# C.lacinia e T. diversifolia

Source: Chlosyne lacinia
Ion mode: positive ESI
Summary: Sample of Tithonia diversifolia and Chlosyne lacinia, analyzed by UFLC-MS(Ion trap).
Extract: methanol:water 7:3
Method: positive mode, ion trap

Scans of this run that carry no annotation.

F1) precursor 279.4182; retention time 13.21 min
mass_to_charge <- c(149.118, 201.099, 205.085, 219.134)
intensity <- c(77, 12, 46, 100)

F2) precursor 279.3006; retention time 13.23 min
mass_to_charge <- c(149.113, 201.122, 204.910, 205.186, 219.098)
intensity <- c(91, 22, 12, 27, 100)

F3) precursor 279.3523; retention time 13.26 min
mass_to_charge <- c(149.112, 201.101, 205.101, 219.107, 250.929, 261.251)
intensity <- c(100, 6, 37, 87, 7, 7)

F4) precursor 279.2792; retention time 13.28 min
mass_to_charge <- c(149.143, 167.180, 201.151, 205.145, 219.129)
intensity <- c(92, 6, 21, 21, 100)

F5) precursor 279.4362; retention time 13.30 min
mass_to_charge <- c(149.138, 201.097, 204.761, 205.146, 219.108)
intensity <- c(69, 19, 5, 44, 100)

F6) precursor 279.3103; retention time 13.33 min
mass_to_charge <- c(149.112, 204.804, 205.138, 219.123, 219.899)
intensity <- c(68, 18, 41, 100, 5)

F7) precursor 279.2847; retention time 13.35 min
mass_to_charge <- c(149.120, 167.046, 201.082, 205.166, 219.116, 243.086, 261.148)
intensity <- c(97, 6, 16, 47, 100, 6, 9)

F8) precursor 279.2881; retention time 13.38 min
mass_to_charge <- c(149.127, 205.067, 219.183)
intensity <- c(92, 40, 100)

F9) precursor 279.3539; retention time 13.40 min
mass_to_charge <- c(149.108, 201.151, 205.125, 219.125, 223.158)
intensity <- c(53, 15, 52, 100, 8)

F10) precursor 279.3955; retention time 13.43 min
mass_to_charge <- c(149.114, 201.128, 204.044, 205.135, 219.149)
intensity <- c(93, 17, 7, 42, 100)

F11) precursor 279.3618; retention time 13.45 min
mass_to_charge <- c(149.132, 191.083, 201.195, 205.124, 219.122, 223.097)
intensity <- c(58, 5, 13, 25, 100, 7)

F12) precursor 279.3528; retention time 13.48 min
mass_to_charge <- c(149.124, 191.148, 201.181, 205.064, 219.126)
intensity <- c(51, 4, 17, 24, 100)

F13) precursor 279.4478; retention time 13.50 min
mass_to_charge <- c(149.119, 167.144, 205.112, 219.133, 221.115, 233.148, 238.025, 261.241)
intensity <- c(66, 6, 36, 100, 5, 4, 4, 8)

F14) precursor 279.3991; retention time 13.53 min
mass_to_charge <- c(149.147, 201.143, 205.154, 219.152, 220.148, 223.252)
intensity <- c(46, 18, 40, 100, 4, 5)

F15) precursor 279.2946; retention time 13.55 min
mass_to_charge <- c(149.094, 201.136, 205.174, 219.094, 223.023)
intensity <- c(72, 22, 35, 100, 5)

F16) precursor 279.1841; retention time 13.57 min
mass_to_charge <- c(149.132, 201.089, 205.090, 219.095, 223.235, 261.199)
intensity <- c(100, 7, 30, 56, 4, 9)

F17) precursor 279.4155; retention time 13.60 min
mass_to_charge <- c(149.104, 191.176, 201.100, 205.163, 219.077, 223.074)
intensity <- c(76, 5, 14, 53, 100, 10)

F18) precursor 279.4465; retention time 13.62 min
mass_to_charge <- c(149.100, 167.178, 201.143, 205.096, 205.257, 219.138, 223.148)
intensity <- c(72, 4, 15, 62, 11, 100, 5)

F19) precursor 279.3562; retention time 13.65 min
mass_to_charge <- c(135.148, 149.143, 201.106, 205.153, 219.139, 223.198)
intensity <- c(5, 75, 20, 31, 100, 8)

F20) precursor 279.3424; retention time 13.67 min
mass_to_charge <- c(149.101, 201.127, 205.139, 219.167, 223.198, 243.257)
intensity <- c(50, 15, 37, 100, 4, 5)

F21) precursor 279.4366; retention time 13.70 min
mass_to_charge <- c(149.130, 167.153, 201.059, 204.908, 205.183, 219.137, 237.117, 256.857, 261.089)
intensity <- c(100, 4, 10, 18, 32, 98, 6, 6, 5)

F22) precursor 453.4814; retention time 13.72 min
mass_to_charge <- c(294.099, 364.192, 407.276, 408.239, 410.172, 411.245)
intensity <- c(19, 8, 78, 12, 100, 14)

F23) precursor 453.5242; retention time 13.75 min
mass_to_charge <- c(294.114, 364.142, 407.250, 408.218, 410.209, 411.195, 435.262)
intensity <- c(14, 6, 100, 15, 99, 24, 7)

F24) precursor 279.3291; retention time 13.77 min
mass_to_charge <- c(149.088, 201.056, 205.172, 219.127)
intensity <- c(51, 13, 22, 100)

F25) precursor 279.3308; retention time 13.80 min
mass_to_charge <- c(149.127, 201.156, 205.166, 219.135, 223.211)
intensity <- c(94, 31, 68, 100, 4)

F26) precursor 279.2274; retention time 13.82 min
mass_to_charge <- c(149.116, 167.125, 201.134, 205.141, 219.144, 223.193)
intensity <- c(100, 7, 15, 37, 96, 5)

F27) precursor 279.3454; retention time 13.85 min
mass_to_charge <- c(149.124, 189.117, 201.192, 205.095, 219.117)
intensity <- c(61, 5, 15, 30, 100)

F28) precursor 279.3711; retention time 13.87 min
mass_to_charge <- c(149.136, 201.135, 205.133, 219.139, 233.206)
intensity <- c(80, 22, 36, 100, 5)

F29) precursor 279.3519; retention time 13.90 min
mass_to_charge <- c(149.135, 201.079, 205.131, 219.146, 233.266)
intensity <- c(76, 14, 33, 100, 5)

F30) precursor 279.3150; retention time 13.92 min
mass_to_charge <- c(149.118, 187.148, 201.167, 205.111, 219.103, 261.262)
intensity <- c(67, 5, 28, 23, 100, 7)

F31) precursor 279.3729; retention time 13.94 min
mass_to_charge <- c(149.112, 165.117, 201.073, 203.931, 204.825, 205.182, 215.179, 219.128, 223.222, 242.117)
intensity <- c(100, 6, 18, 7, 11, 43, 9, 95, 4, 4)

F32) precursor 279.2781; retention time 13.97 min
mass_to_charge <- c(149.133, 201.135, 205.204, 219.102, 219.278)
intensity <- c(75, 13, 37, 100, 13)

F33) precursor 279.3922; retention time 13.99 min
mass_to_charge <- c(149.154, 201.157, 205.155, 219.109, 221.055, 261.148)
intensity <- c(33, 9, 22, 100, 7, 8)

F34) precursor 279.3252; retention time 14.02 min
mass_to_charge <- c(149.076, 166.211, 201.063, 205.122, 219.091, 223.154, 237.148)
intensity <- c(100, 7, 15, 33, 94, 5, 7)

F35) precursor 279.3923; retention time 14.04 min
mass_to_charge <- c(149.112, 201.117, 205.115, 219.127)
intensity <- c(59, 14, 12, 100)

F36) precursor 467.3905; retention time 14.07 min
mass_to_charge <- c(294.142, 364.208, 410.210, 411.165, 421.252, 422.278, 424.227, 425.201)
intensity <- c(33, 6, 77, 5, 100, 8, 47, 6)

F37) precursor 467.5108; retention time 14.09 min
mass_to_charge <- c(294.145, 410.203, 411.206, 421.263, 422.223, 424.226, 425.236, 449.317)
intensity <- c(28, 74, 18, 100, 15, 57, 9, 5)

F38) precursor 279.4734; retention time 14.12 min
mass_to_charge <- c(149.136, 201.123, 204.845, 205.120, 219.125)
intensity <- c(71, 14, 5, 23, 100)

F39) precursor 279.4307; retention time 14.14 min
mass_to_charge <- c(149.096, 201.117, 205.072, 219.107)
intensity <- c(67, 23, 30, 100)

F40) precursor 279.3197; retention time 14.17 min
mass_to_charge <- c(149.115, 201.059, 205.138, 219.120, 261.230)
intensity <- c(53, 7, 31, 100, 8)
